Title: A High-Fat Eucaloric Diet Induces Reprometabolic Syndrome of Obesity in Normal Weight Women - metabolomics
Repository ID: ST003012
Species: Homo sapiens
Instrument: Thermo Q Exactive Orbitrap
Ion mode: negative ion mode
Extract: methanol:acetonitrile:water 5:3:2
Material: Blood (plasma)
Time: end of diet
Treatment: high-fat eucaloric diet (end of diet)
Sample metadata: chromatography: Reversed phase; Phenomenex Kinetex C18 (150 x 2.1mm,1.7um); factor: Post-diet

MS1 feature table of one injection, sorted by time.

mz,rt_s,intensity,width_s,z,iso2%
783.027,93,1.3e5,6,1,-
574.994,93,9.5e4,6,-,-
293.012,93,8.2e4,9,-,-
656.998,93,6.2e4,6,-,-
806.988,93,6.1e4,4,-,-
140.970,93,5.4e4,4,-,-
739.001,93,4.6e4,6,-,-
422.994,93,4.4e4,9,-,-
223.008,93,3.8e4,9,-,-
587.000,93,3.7e4,6,-,-
223.011,93,3.3e4,6,-,-
223.030,93,2.9e4,8,-,-
68.781,93,2.6e4,4,-,-
67.986,93,2.3e4,11,-,-
100.008,93,2.0e4,8,-,-
167.045,93,1.9e4,3,-,-
495.974,93,1.8e4,2,-,-
605.005,93,4.4e5,7,1,-
701.024,93,3.5e5,6,1,7
374.015,93,3.2e5,8,-,-
552.037,93,1.5e5,6,1,-
504.997,93,5.4e4,7,-,-
888.991,93,4.9e4,5,-,-
211.008,93,3.8e4,10,-,-
669.003,93,2.4e4,4,-,-
306.019,93,2.4e4,9,-,-
67.224,93,2.1e4,3,-,-
70.338,93,1.9e4,3,-,-
769.011,94,1.1e5,6,1,-
797.043,94,7.0e4,5,-,-
634.040,94,8.6e4,5,1,-
591.993,94,3.9e4,7,-,-
770.970,94,3.3e4,7,-,-
879.045,94,3.2e4,3,-,-
97.026,94,2.4e4,5,-,-
890.949,94,2.1e4,4,-,-
141.010,94,3.5e5,5,-,-
292.011,94,2.9e5,9,-,-
715.040,94,2.5e5,6,1,-
620.024,94,1.1e5,6,-,-
881.004,94,4.4e4,5,-,-
718.001,94,4.1e4,6,-,-
126.993,94,3.5e4,8,-,-
972.952,94,2.1e4,3,-,-
140.985,95,1.3e5,3,-,-
140.970,95,6.2e4,1,-,-
539.021,95,4.6e4,6,-,-
933.016,95,2.4e4,5,-,-
895.020,95,2.4e4,4,-,-
126.961,95,2.2e4,11,-,-
634.995,95,4.2e5,6,1,11
649.010,95,3.3e5,6,1,10
716.998,95,2.7e5,5,-,-
731.013,95,1.8e5,5,1,-
702.982,95,1.7e5,5,1,13
606.964,95,1.1e5,6,-,-
799.001,95,9.6e4,5,1,-
688.968,95,8.9e4,7,1,-
784.986,95,8.6e4,6,1,-
487.001,95,6.2e4,6,-,-
813.016,95,5.6e4,5,-,-
822.961,95,4.7e4,3,-,-
866.988,95,4.3e4,5,-,-
644.940,95,4.2e4,6,-,-
718.998,95,3.2e4,5,-,-
68.781,95,3.0e4,3,-,-
70.338,95,2.8e4,2,-,-
904.965,95,2.7e4,4,-,-
144.023,95,2.7e4,4,-,-
654.987,95,2.6e4,6,-,-
672.970,95,2.6e4,5,-,-
155.032,95,2.5e4,10,-,-
948.991,95,2.3e4,3,-,-
70.556,95,2.2e4,3,-,-
838.935,95,2.0e4,3,-,-
588.959,95,2.0e4,3,-,-
620.979,96,2.3e5,6,1,-
113.992,96,7.5e4,10,-,-
375.015,96,6.9e4,8,-,-
143.022,96,3.5e4,10,-,-
808.946,96,3.0e4,6,-,-
520.970,96,2.8e4,5,-,-
896.977,96,2.7e4,4,-,-
569.006,96,4.6e4,5,-,-
740.958,96,3.6e4,5,-,-
130.050,96,2.0e4,7,-,-
127.008,96,1.9e4,6,-,-
124.000,97,1.3e5,10,-,-
227.101,97,1.1e5,9,-,-
404.997,97,9.4e4,5,-,-
225.024,97,8.9e4,9,-,-
82.002,97,8.5e4,10,-,-
746.988,97,7.2e4,5,-,-
814.975,97,6.3e4,5,-,-
539.979,97,5.0e4,5,-,-
590.968,97,4.5e4,5,-,-
652.968,97,4.0e4,4,-,-
828.990,97,3.2e4,5,-,-
622.978,97,3.2e4,7,-,-
108.005,97,3.0e4,11,-,-
726.943,97,2.9e4,5,-,-
666.984,97,2.7e4,3,-,-
295.089,97,2.3e4,8,-,-
377.092,97,2.1e4,7,-,-
734.970,97,2.0e4,2,-,-
142.011,97,6.2e4,14,-,-
472.986,97,5.4e4,5,-,-
391.108,97,2.1e4,3,-,-
882.962,97,2.6e4,5,-,-
664.984,98,1.3e5,5,-,-
658.955,98,3.7e4,6,-,-
786.944,98,3.3e4,5,-,-
720.955,98,2.2e4,3,-,-
538.976,98,3.7e5,6,-,-
732.972,98,1.2e5,4,-,-
471.992,98,9.6e4,5,-,-
598.955,98,6.5e4,4,-,-
592.947,98,4.0e4,5,-,-
816.934,98,3.8e4,2,-,-
762.961,98,3.1e4,3,-,-
674.929,98,2.9e4,2,-,-
674.951,98,2.7e4,7,-,-
309.105,98,2.5e4,7,-,-
456.973,98,4.2e5,5,1,11
486.962,98,3.5e5,4,1,14
568.965,98,3.1e5,4,1,16
500.978,98,3.0e5,4,1,14
582.981,98,2.2e5,5,1,13
554.950,98,2.1e5,3,1,19
650.969,98,1.9e5,5,1,-
524.960,98,1.8e5,4,-,-
636.953,98,1.6e5,4,-,-
442.957,98,1.6e5,5,-,-
360.990,98,1.4e5,5,-,-
622.938,98,9.7e4,3,-,-
666.942,98,9.5e4,3,-,-
718.956,98,9.4e4,5,-,-
442.992,98,7.8e4,5,-,-
428.977,98,7.4e4,4,-,-
576.952,98,6.7e4,5,-,-
734.930,98,6.5e4,3,-,-
704.942,98,6.0e4,3,-,-
680.958,98,5.9e4,3,-,-
748.945,98,5.8e4,3,-,-
800.960,98,5.6e4,5,-,-
720.915,98,4.8e4,2,-,-
510.944,98,4.6e4,4,-,-
540.973,98,4.4e4,5,-,-
494.950,98,4.2e4,6,-,-
426.962,98,3.8e4,4,-,-
508.965,98,3.7e4,7,-,-
510.980,98,3.5e4,5,-,-
480.934,98,3.1e4,3,-,-
638.952,98,3.0e4,3,-,-
524.996,98,3.0e4,5,-,-
215.129,98,2.8e4,2,-,-
830.949,98,2.5e4,4,-,-
142.025,98,2.4e4,8,-,-
742.916,98,2.2e4,2,-,-
418.975,99,3.9e5,4,1,15
472.946,99,2.1e5,3,-,-
360.954,99,1.9e5,4,-,-
278.987,99,1.1e5,5,-,-
584.939,99,1.1e5,3,-,-
540.934,99,1.0e5,3,-,-
113.980,99,8.4e4,13,-,-
638.911,99,4.2e4,3,-,-
608.922,99,3.8e4,3,-,-
412.946,99,3.6e4,4,-,-
562.937,99,3.4e4,4,-,-
592.926,99,3.4e4,3,-,-
109.985,99,3.3e4,12,-,-
682.917,99,3.2e4,4,-,-
506.955,99,3.1e4,5,-,-
572.921,99,2.6e4,2,-,-
524.939,99,2.3e4,2,-,-
158.006,99,2.2e4,5,-,-
404.959,99,4.0e5,3,1,16
516.952,99,8.3e4,3,-,-
570.924,99,7.9e4,3,-,-
652.927,99,6.8e4,3,-,-
428.941,99,4.2e4,4,-,-
414.962,99,4.1e4,3,-,-
578.911,99,3.6e4,3,-,-
510.923,99,2.7e4,3,-,-
750.904,99,2.5e4,1,-,-
542.930,99,2.4e4,2,-,-
512.939,99,2.3e4,2,-,-
586.938,99,2.3e4,3,-,-
356.964,99,2.0e4,4,-,-
518.950,99,1.8e4,2,-,-
224.978,100,4.0e5,4,1,8
336.972,100,3.8e5,4,1,13
390.943,100,2.4e5,4,-,-
502.936,100,1.2e5,3,-,-
434.949,100,1.1e5,3,-,-
346.974,100,1.1e5,4,-,-
376.964,100,8.8e4,3,-,-
458.931,100,8.5e4,3,-,-
248.961,100,7.3e4,5,-,-
346.938,100,5.9e4,5,-,-
474.943,100,4.2e4,3,-,-
156.983,100,3.1e4,4,-,-
496.908,100,3.0e4,3,-,-
504.934,100,2.4e4,2,-,-
594.885,100,2.4e4,2,-,-
490.918,100,2.3e4,3,-,-
526.955,100,2.3e4,4,-,-
564.896,100,2.0e4,2,-,-
322.956,100,4.1e5,4,1,13
278.950,100,2.1e5,5,-,-
362.949,100,1.0e5,3,-,-
488.921,100,1.0e5,3,-,-
264.971,100,1.0e5,4,-,-
100.998,100,9.8e4,5,-,-
352.946,100,8.4e4,3,-,-
556.908,100,6.5e4,3,-,-
444.951,100,6.4e4,3,-,-
392.940,100,5.0e4,3,-,-
460.926,100,4.5e4,2,-,-
526.918,100,4.5e4,3,-,-
518.910,100,4.1e4,2,-,-
586.898,100,4.0e4,2,-,-
542.892,100,3.8e4,2,-,-
600.913,100,3.6e4,3,-,-
114.989,100,3.6e4,8,-,-
668.901,100,3.3e4,2,-,-
654.886,100,2.6e4,2,-,-
436.947,100,2.2e4,2,-,-
99.027,100,2.1e4,8,-,-
608.900,100,2.0e4,2,-,-
308.940,100,2.7e5,4,1,16
210.962,100,2.2e5,5,-,-
420.933,100,1.9e5,3,-,-
376.928,100,1.6e5,3,-,-
406.917,100,1.2e5,3,-,-
196.983,100,8.4e4,5,-,-
348.933,100,8.3e4,4,-,-
474.905,100,7.0e4,3,-,-
332.959,100,6.9e4,4,-,-
294.961,100,6.1e4,3,-,-
430.936,100,4.7e4,3,-,-
446.910,100,4.5e4,3,-,-
504.895,100,4.3e4,2,-,-
444.915,100,3.9e4,4,-,-
436.907,100,3.8e4,2,-,-
422.931,100,3.8e4,3,-,-
572.882,100,3.6e4,2,-,-
416.921,100,3.5e4,3,-,-
340.928,100,3.5e4,2,-,-
408.915,100,3.4e4,2,-,-
262.956,100,3.4e4,3,-,-
512.881,100,3.1e4,2,-,-
558.866,100,2.9e4,2,-,-
528.876,100,2.8e4,2,-,-
346.917,100,2.8e4,2,-,-
414.904,100,2.6e4,2,-,-
332.922,100,2.6e4,3,-,-
580.869,100,2.5e4,2,-,-
354.943,100,2.2e4,2,-,-
482.892,100,2.1e4,2,-,-
330.943,100,2.1e4,3,-,-
254.968,101,1.3e5,4,-,-
338.930,101,1.2e5,3,-,-
378.923,101,6.3e4,3,-,-
460.889,101,3.9e4,3,-,-
422.892,101,3.4e4,2,-,-
476.900,101,3.1e4,2,-,-
498.866,101,2.7e4,2,-,-
450.923,101,1.9e4,2,-,-
114.979,101,1.8e5,5,-,-
76.987,101,1.2e5,8,-,-
240.952,101,1.2e5,3,-,-
324.914,101,9.7e4,3,-,-
392.902,101,9.4e4,3,-,-
280.945,101,8.6e4,4,-,-
182.967,101,7.9e4,5,-,-
250.955,101,7.9e4,5,-,-
362.912,101,7.6e4,4,-,-
432.894,101,4.2e4,3,-,-
394.898,101,3.4e4,2,-,-
490.879,101,2.9e4,2,-,-
400.889,101,2.8e4,2,-,-
137.995,101,2.6e4,3,-,-
514.840,101,2.4e4,2,-,-
430.878,101,2.4e4,2,-,-
256.966,101,2.1e4,2,-,-
326.912,101,2.1e4,2,-,-
242.950,101,2.0e4,2,-,-
294.924,101,1.6e5,4,-,-
218.963,101,1.0e5,3,-,-
226.937,101,1.0e5,3,-,-
158.969,101,1.0e5,4,-,-
266.929,101,8.5e4,4,-,-
334.917,101,7.8e4,4,-,-
364.907,101,6.3e4,3,-,-
378.886,101,6.1e4,3,-,-
282.903,101,4.6e4,2,-,-
364.870,101,4.3e4,3,-,-
418.879,101,3.9e4,2,-,-
296.920,101,3.8e4,2,-,-
243.075,101,3.6e4,4,-,-
143.970,101,3.4e4,4,-,-
318.943,101,3.3e4,5,-,-
408.876,101,3.1e4,2,-,-
278.930,101,2.9e4,3,-,-
500.825,101,2.9e4,2,-,-
366.865,101,2.8e4,2,-,-
358.923,101,2.8e4,3,-,-
131.045,101,2.8e4,7,-,-
448.869,101,2.7e4,2,-,-
394.860,101,2.0e4,2,-,-
198.941,101,2.0e4,2,-,-
336.875,102,7.4e4,2,-,-
310.898,102,7.3e4,3,-,-
350.891,102,7.0e4,3,-,-
268.888,102,5.8e4,3,-,-
348.875,102,4.6e4,2,-,-
348.896,102,3.7e4,3,-,-
418.821,102,3.4e4,2,-,-
183.138,102,3.3e4,2,-,-
434.853,102,3.3e4,2,-,-
416.863,102,3.2e4,2,-,-
280.888,102,2.8e4,2,-,-
402.905,102,2.7e4,2,-,-
362.891,102,2.3e4,2,-,-
129.975,102,2.0e4,2,-,-
144.953,102,1.8e5,3,-,-
250.898,102,1.8e5,3,-,-
192.957,102,1.8e5,5,-,-
196.947,102,1.6e5,4,-,-
252.914,102,1.2e5,3,-,-
280.909,102,1.2e5,3,-,-
213.085,102,1.1e5,15,-,-
264.935,102,1.0e5,5,-,-
229.060,102,9.1e4,4,-,-
318.886,102,8.5e4,3,-,-
320.901,102,8.1e4,3,-,-
334.860,102,7.6e4,2,-,-
212.921,102,7.5e4,3,-,-
266.872,102,7.4e4,2,-,-
264.914,102,7.1e4,4,-,-
248.940,102,7.0e4,7,-,-
296.883,102,6.0e4,2,-,-
332.902,102,4.7e4,4,-,-
200.890,102,4.5e4,4,-,-
304.928,102,3.9e4,3,-,-
402.847,102,3.8e4,2,-,-
306.865,102,3.2e4,2,-,-
386.873,102,3.1e4,2,-,-
344.907,102,3.0e4,3,-,-
276.920,102,3.0e4,2,-,-
184.925,102,2.9e4,2,-,-
354.897,102,2.7e4,2,-,-
156.041,102,2.7e4,9,-,-
350.834,102,2.7e4,2,-,-
182.910,102,2.6e4,2,-,-
486.809,102,2.5e4,2,-,-
260.945,102,2.4e4,2,-,-
298.901,102,2.1e4,2,-,-
352.849,102,2.0e4,2,-,-
100.963,103,2.6e5,4,-,-
234.924,103,1.6e5,7,-,-
168.951,103,1.0e5,5,-,-
236.940,103,9.0e4,4,-,-
216.898,103,6.8e4,4,-,-
222.903,103,5.7e4,4,-,-
257.066,103,5.7e4,6,-,-
284.886,103,5.1e4,3,-,-
290.891,103,5.0e4,3,-,-
302.912,103,4.8e4,6,-,-
262.904,103,4.6e4,2,-,-
180.939,103,4.0e4,4,-,-
294.876,103,3.3e4,2,-,-
246.930,103,3.2e4,3,-,-
340.881,103,3.1e4,2,-,-
330.891,103,3.0e4,2,-,-
128.045,103,3.0e4,57,-,-
316.927,103,2.8e4,4,-,-
252.897,103,2.5e4,2,-,-
130.086,103,2.3e4,3,-,-
199.069,103,2.1e4,4,-,-
102.961,103,2.1e4,2,-,-
149.060,103,4.4e5,2,-,-
188.071,103,4.2e5,2,-,-
159.102,103,1.2e5,2,-,-
229.145,103,7.7e4,4,-,-
83.026,103,2.4e4,4,-,-
132.029,103,2.3e4,5,-,-
246.075,103,4.4e5,2,-,-
171.102,103,3.4e5,4,1,-
232.059,103,1.2e5,2,-,-
256.920,103,1.0e5,7,-,-
134.046,103,5.9e4,2,-,-
160.949,103,3.7e4,4,-,-
194.936,103,3.2e4,2,-,-
274.917,103,3.2e4,5,-,-
182.057,103,2.9e4,5,-,-
268.912,103,2.3e4,2,-,-
239.085,104,3.3e5,1,-,-
